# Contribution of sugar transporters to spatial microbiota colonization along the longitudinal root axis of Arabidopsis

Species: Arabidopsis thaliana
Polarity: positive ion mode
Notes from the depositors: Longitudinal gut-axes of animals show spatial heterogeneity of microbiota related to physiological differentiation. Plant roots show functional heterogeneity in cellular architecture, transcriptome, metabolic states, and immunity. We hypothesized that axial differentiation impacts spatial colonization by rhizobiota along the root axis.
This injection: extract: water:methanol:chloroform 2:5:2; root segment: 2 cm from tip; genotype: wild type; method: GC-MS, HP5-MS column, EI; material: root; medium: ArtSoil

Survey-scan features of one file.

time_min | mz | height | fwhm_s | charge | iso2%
8.53 | 210.018 | 3.7e4 | 1 | - | -
8.53 | 163.057 | 3.6e4 | 1 | 1 | -
8.53 | 177.067 | 3.3e4 | 2 | 1 | -
8.53 | 71.029 | 3.3e4 | 1 | - | -
8.53 | 318.084 | 3.0e4 | 1 | 1 | -
8.53 | 76.029 | 2.4e4 | 1 | - | -
8.53 | 293.134 | 2.3e4 | 1 | 1 | 16
8.53 | 300.067 | 5.7e6 | 1 | - | -
8.53 | 73.046 | 5.5e6 | 1 | 1 | -
8.53 | 314.088 | 4.4e6 | 1 | 1 | 15
8.53 | 301.063 | 3.5e6 | 1 | 1 | 5
8.53 | 283.034 | 1.8e6 | 1 | 1 | 15
8.53 | 207.029 | 1.1e6 | 1 | - | -
8.53 | 225.047 | 1.0e6 | 1 | 1 | -
8.53 | 190.998 | 8.5e5 | 1 | - | -
8.53 | 133.011 | 7.5e5 | 1 | - | -
8.53 | 210.997 | 7.2e5 | 1 | - | -
8.53 | 192.986 | 7.1e5 | 1 | - | -
8.53 | 133.041 | 5.2e5 | 1 | 1 | -
8.53 | 151.030 | 4.2e5 | 1 | 1 | -
8.53 | 131.032 | 3.4e5 | 1 | 1 | -
8.53 | 134.994 | 3.1e5 | 1 | - | -
8.53 | 227.033 | 2.6e5 | 1 | - | -
8.53 | 208.028 | 2.4e5 | 1 | - | -
8.53 | 115.000 | 2.3e5 | 1 | 1 | -
8.53 | 189.018 | 2.2e5 | 1 | 1 | -
8.53 | 209.021 | 2.1e5 | 1 | - | -
8.53 | 298.056 | 1.8e5 | 1 | - | -
8.53 | 191.998 | 1.7e5 | 1 | - | -
8.53 | 269.018 | 1.7e5 | 1 | 1 | 12
8.53 | 180.952 | 1.6e5 | 1 | - | -
8.53 | 221.079 | 1.6e5 | 1 | 1 | -
8.53 | 267.002 | 1.4e5 | 1 | 1 | -
8.53 | 194.992 | 1.4e5 | 1 | - | -
8.53 | 193.986 | 1.3e5 | 1 | - | -
8.53 | 118.996 | 1.1e5 | 1 | - | -
8.53 | 136.974 | 1.1e5 | 1 | - | -
8.53 | 211.997 | 1.0e5 | 1 | - | -
8.53 | 255.001 | 9.1e4 | 1 | 1 | 12
8.53 | 120.983 | 9.1e4 | 1 | - | -
8.53 | 102.965 | 8.8e4 | 1 | - | -
8.53 | 252.987 | 8.6e4 | 1 | - | -
8.53 | 164.965 | 7.2e4 | 1 | - | -
8.53 | 313.079 | 7.2e4 | 1 | - | -
8.53 | 178.973 | 6.9e4 | 1 | - | -
8.53 | 176.991 | 6.8e4 | 1 | - | -
8.53 | 61.011 | 6.7e4 | 1 | - | -
8.53 | 77.011 | 6.6e4 | 1 | - | -
8.53 | 102.996 | 6.0e4 | 1 | - | -
8.53 | 182.963 | 6.0e4 | 1 | 1 | 8
8.53 | 212.994 | 5.8e4 | 1 | 1 | -
8.53 | 72.037 | 5.1e4 | 1 | - | -
8.53 | 162.967 | 5.0e4 | 1 | - | -
8.53 | 104.979 | 4.4e4 | 1 | - | -
8.53 | 153.010 | 4.2e4 | 1 | - | -
8.53 | 105.014 | 3.9e4 | 2 | - | -
8.53 | 135.992 | 3.8e4 | 1 | - | -
8.53 | 228.032 | 3.7e4 | 1 | - | -
8.53 | 196.982 | 3.6e4 | 1 | 1 | -
8.53 | 166.959 | 3.5e4 | 1 | 1 | 11
8.53 | 106.968 | 3.1e4 | 1 | - | -
8.53 | 122.965 | 2.9e4 | 1 | - | -
8.53 | 70.022 | 2.5e4 | 1 | - | -
8.53 | 88.950 | 2.3e4 | 1 | - | -
8.90 | 174.108 | 1.2e5 | 1 | 1 | 7
8.90 | 248.124 | 2.6e4 | 1 | - | -
8.91 | 147.061 | 3.5e5 | 2 | 1 | -
8.91 | 149.051 | 4.3e4 | 2 | - | -
8.91 | 247.073 | 2.9e4 | 1 | - | -
8.97 | 341.009 | 8.2e5 | 2 | 1 | 23
8.97 | 429.077 | 4.3e5 | 2 | 1 | 30
8.97 | 73.045 | 3.7e5 | 2 | 1 | -
8.97 | 324.977 | 2.3e5 | 1 | 1 | 21
8.97 | 207.026 | 2.5e4 | 2 | 1 | 13
9.01 | 140.028 | 1.2e5 | 1 | 1 | -
9.01 | 151.056 | 7.3e4 | 1 | 1 | 1
9.01 | 200.065 | 5.6e4 | 1 | 1 | 5
9.01 | 82.063 | 4.8e4 | 1 | - | -
9.01 | 77.020 | 4.8e4 | 2 | - | -
9.01 | 281.120 | 2.7e4 | 1 | 1 | 6
9.01 | 134.039 | 2.3e4 | 2 | 1 | 7
9.16 | 73.045 | 2.1e5 | 2 | 1 | -
9.16 | 292.125 | 9.2e4 | 1 | 1 | 13
9.16 | 147.061 | 1.8e5 | 2 | 1 | -
9.16 | 189.071 | 1.1e5 | 1 | 1 | 9
9.25 | 245.059 | 9.2e4 | 1 | 1 | 8
9.38 | 73.045 | 5.9e4 | 2 | - | -
9.38 | 117.033 | 5.3e4 | 1 | 1 | 4
9.38 | 215.140 | 4.6e4 | 1 | 1 | 5
9.38 | 97.098 | 9.4e4 | 1 | 1 | -
9.38 | 127.108 | 8.5e4 | 1 | 1 | -
9.38 | 145.118 | 6.4e4 | 1 | 1 | -
9.38 | 115.108 | 4.9e4 | 1 | 1 | -
9.38 | 69.068 | 4.9e4 | 2 | - | -
9.48 | 204.118 | 3.2e5 | 1 | 1 | 8
9.48 | 73.045 | 2.0e5 | 2 | 1 | -
9.48 | 218.097 | 1.7e5 | 1 | 1 | 8
9.48 | 188.087 | 5.0e4 | 1 | - | -
9.48 | 100.055 | 3.5e4 | 1 | 1 | 5
9.48 | 116.049 | 3.1e4 | 2 | - | -
9.48 | 278.135 | 2.3e4 | 1 | 1 | 14
9.78 | 73.045 | 1.6e5 | 2 | 1 | -
9.78 | 219.107 | 8.3e4 | 2 | 1 | -
9.78 | 218.128 | 6.8e4 | 2 | - | -
9.78 | 291.142 | 4.0e4 | 2 | - | -
9.78 | 117.070 | 3.3e4 | 2 | 1 | -
9.78 | 101.062 | 3.1e4 | 1 | 1 | 6
9.78 | 292.147 | 2.7e4 | 2 | - | -
9.87 | 73.044 | 8.4e4 | 2 | 1 | -
9.87 | 221.076 | 7.7e4 | 2 | 1 | 12
9.87 | 281.041 | 2.6e4 | 2 | 1 | 19
10.09 | 73.044 | 1.1e5 | 2 | - | -
10.09 | 160.073 | 5.8e4 | 2 | 1 | 4
10.09 | 130.028 | 3.2e4 | 2 | - | -
10.09 | 116.085 | 2.4e4 | 2 | - | -
10.65 | 155.094 | 2.8e4 | 1 | 1 | 5
10.77 | 281.044 | 5.9e5 | 2 | 1 | 17
10.77 | 326.957 | 2.8e5 | 2 | 1 | 21
10.77 | 415.025 | 1.9e5 | 2 | 1 | 29
10.77 | 503.093 | 1.7e5 | 2 | 1 | 36
10.77 | 341.008 | 1.1e5 | 2 | 1 | 22
10.77 | 398.994 | 8.0e4 | 2 | 1 | 28
10.77 | 382.963 | 3.6e4 | 2 | 1 | -
10.77 | 324.977 | 3.0e4 | 2 | 1 | -
10.80 | 177.044 | 2.4e4 | 2 | - | -
10.80 | 73.046 | 1.7e6 | 2 | 1 | -
10.80 | 147.063 | 1.4e6 | 2 | 1 | -
10.80 | 233.097 | 4.5e5 | 2 | 1 | 9
10.80 | 245.060 | 3.1e5 | 2 | 1 | 10
10.80 | 189.108 | 2.8e5 | 2 | - | -
10.80 | 149.050 | 2.2e5 | 2 | - | -
10.80 | 307.115 | 2.0e5 | 2 | 1 | 13
10.80 | 191.089 | 1.8e5 | 2 | - | -
10.80 | 133.011 | 1.7e5 | 2 | - | -
10.80 | 75.028 | 1.7e5 | 2 | - | -
10.80 | 175.056 | 1.5e5 | 2 | 1 | -
10.80 | 335.108 | 1.5e5 | 2 | 1 | 14
10.80 | 265.106 | 1.4e5 | 2 | 1 | 12
10.80 | 133.043 | 1.3e5 | 2 | - | -
10.80 | 263.124 | 1.2e5 | 2 | 1 | -
10.80 | 190.089 | 1.2e5 | 2 | - | -
10.80 | 101.039 | 1.1e5 | 2 | 1 | -
10.80 | 217.067 | 1.0e5 | 2 | 1 | 10
10.80 | 131.031 | 7.1e4 | 2 | 1 | -
10.80 | 221.078 | 6.4e4 | 3 | 1 | 12
10.80 | 319.077 | 6.0e4 | 2 | 1 | 13
10.80 | 171.043 | 5.0e4 | 2 | 1 | 13
10.80 | 143.049 | 4.9e4 | 2 | 1 | 9
10.80 | 306.141 | 4.8e4 | 2 | - | -
10.80 | 192.087 | 3.5e4 | 2 | - | -
10.80 | 150.048 | 2.9e4 | 2 | - | -
10.80 | 305.133 | 2.8e4 | 2 | - | -
10.80 | 151.031 | 2.7e4 | 2 | - | -
10.82 | 84.042 | 2.6e4 | 2 | - | -
10.89 | 174.108 | 6.7e4 | 2 | 1 | 8
10.90 | 73.045 | 6.6e4 | 3 | - | -
10.98 | 159.079 | 3.6e4 | 2 | 1 | 5
10.98 | 155.102 | 2.7e4 | 2 | 1 | -
10.98 | 143.049 | 2.6e4 | 2 | 1 | -
10.98 | 83.083 | 2.5e4 | 2 | 1 | -
11.12 | 232.120 | 4.3e5 | 2 | 1 | 8
11.12 | 100.058 | 7.3e4 | 2 | 1 | 4
11.12 | 218.103 | 7.0e4 | 2 | 1 | 9
11.12 | 188.129 | 4.0e4 | 2 | - | -
11.12 | 202.072 | 3.5e4 | 2 | - | -
11.13 | 73.048 | 5.4e5 | 2 | 1 | -
11.13 | 149.054 | 3.1e4 | 2 | - | -
11.13 | 147.067 | 2.0e5 | 2 | 1 | -
11.14 | 156.086 | 8.6e5 | 2 | 1 | 4
11.14 | 258.099 | 1.0e5 | 2 | 1 | 8
11.14 | 230.104 | 8.8e4 | 2 | 1 | -
11.16 | 84.045 | 1.4e5 | 2 | 1 | -
11.16 | 174.097 | 8.1e4 | 1 | 1 | -
11.20 | 174.115 | 6.2e5 | 2 | 1 | 8
11.20 | 73.048 | 2.6e5 | 2 | - | -
11.20 | 304.161 | 2.4e5 | 1 | 1 | 13
11.20 | 147.067 | 2.2e5 | 2 | 1 | -
11.20 | 86.043 | 6.1e4 | 2 | 1 | 4
11.20 | 216.089 | 4.8e4 | 1 | 1 | 9
11.20 | 100.058 | 3.2e4 | 2 | - | -
11.20 | 149.057 | 2.8e4 | 2 | - | -
11.20 | 246.136 | 2.8e4 | 2 | - | -
11.27 | 314.120 | 1.0e5 | 2 | 1 | 13
11.27 | 171.079 | 2.4e4 | 2 | 1 | -
11.33 | 263.185 | 6.0e4 | 2 | 1 | 5
11.50 | 221.086 | 3.4e4 | 2 | 1 | 14
11.67 | 148.114 | 2.9e5 | 2 | 1 | 1
11.67 | 174.097 | 1.4e5 | 2 | 1 | 4
11.67 | 133.090 | 3.3e4 | 2 | 1 | -
12.05 | 84.046 | 7.8e4 | 2 | 1 | 4
12.06 | 246.138 | 4.1e5 | 1 | 1 | 8
12.06 | 73.048 | 1.9e5 | 2 | - | -
12.06 | 128.091 | 1.0e5 | 1 | - | -
12.06 | 156.086 | 7.7e4 | 1 | 1 | -
12.06 | 230.106 | 6.1e4 | 1 | 1 | 11
12.06 | 348.152 | 3.3e4 | 1 | 1 | 16
12.06 | 149.055 | 2.4e4 | 2 | - | -
12.14 | 96.082 | 1.3e5 | 2 | - | -
12.14 | 61.012 | 7.8e4 | 2 | - | -
12.14 | 138.129 | 5.8e4 | 2 | 1 | 1
